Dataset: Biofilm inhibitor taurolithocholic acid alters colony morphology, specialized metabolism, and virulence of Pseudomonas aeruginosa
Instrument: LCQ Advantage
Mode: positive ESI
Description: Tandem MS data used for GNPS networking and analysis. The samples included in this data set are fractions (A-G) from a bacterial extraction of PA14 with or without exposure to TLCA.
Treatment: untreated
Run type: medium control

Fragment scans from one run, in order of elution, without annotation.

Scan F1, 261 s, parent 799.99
800.36	100
790.98	95
576.15	88
738.02	82
554.87	37
638.41	32
564.58	30
781.36	23
780.38	16
723.11	9

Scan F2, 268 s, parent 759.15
298.50	100
502.67	88
503.76	79
428.79	39
299.43	34
429.78	27
280.90	26
758.90	25
358.45	23
359.37	23
312.48	18
415.90	12
740.09	10
296.92	10
281.89	7
414.62	7
741.67	7
297.57	6
726.87	5
265.85	5
307.13	5
534.47	4
597.14	4
294.58	4
283.71	3
494.82	3
372.07	3
371.46	3

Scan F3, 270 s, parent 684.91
428.79	100
429.73	49
358.48	12
359.35	12
354.70	12
684.87	9
460.03	8
444.73	5
355.66	5
461.31	4
386.80	4
666.60	3
683.03	3
489.59	2
650.72	2
357.37	2

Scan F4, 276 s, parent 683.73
428.71	100
358.49	32
354.81	13
372.22	5
683.92	5
390.40	2
298.60	2
284.59	2

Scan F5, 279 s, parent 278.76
204.52	100
166.54	96
260.58	41
148.84	34
278.90	27
171.64	11
259.81	11
142.60	9
218.59	5
242.55	3
261.73	3

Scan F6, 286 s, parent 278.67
166.56	100
204.29	83
278.82	53
260.80	39
230.71	26
186.74	26
122.68	16
261.92	14
181.75	13
209.78	12
148.74	12
135.82	5

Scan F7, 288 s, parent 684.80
428.77	100
429.82	24
358.67	10
354.75	9
460.39	6
372.37	4
284.47	3
684.97	3
359.54	3
294.68	3
317.16	3
299.24	2
268.10	2
444.84	2
298.16	2
446.06	2

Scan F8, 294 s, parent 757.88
298.43	100
502.65	72
428.75	45
358.31	26
414.62	14
280.79	12
312.34	6
282.66	5
371.84	5
264.92	5
400.67	5
294.58	4
444.73	4
266.64	4
758.27	3
740.22	3
628.59	3
324.88	2
343.96	2
296.80	2
756.33	2

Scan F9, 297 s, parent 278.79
204.44	100
166.56	43
278.97	17
148.99	16
148.37	15
261.08	14
250.87	12
130.60	10
264.29	10
247.57	7
149.90	4
261.83	2

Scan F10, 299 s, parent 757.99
298.40	100
502.68	86
428.78	34
358.33	22
280.87	19
312.49	11
266.73	10
740.46	8
282.64	8
354.64	8
296.50	6
510.38	5
386.32	5
265.19	4
739.80	4
414.58	3
297.50	3
461.72	3
415.28	3
520.35	3
691.11	3
441.06	3
518.92	3
371.75	3
294.17	2
357.40	2
249.17	2
324.98	2

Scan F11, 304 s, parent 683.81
428.72	100
358.34	26
683.90	10
354.69	9
460.40	3
340.85	3
386.47	2
284.50	2

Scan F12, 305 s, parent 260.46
242.72	100
224.63	76
242.05	32
184.84	31
166.69	18
196.82	18
213.88	16
203.51	14
149.04	14
240.45	14
225.91	11
89.49	10
131.12	10
182.84	9
231.56	9
150.75	7
232.94	7
198.75	5
124.88	4
188.72	3
154.60	3
170.60	2
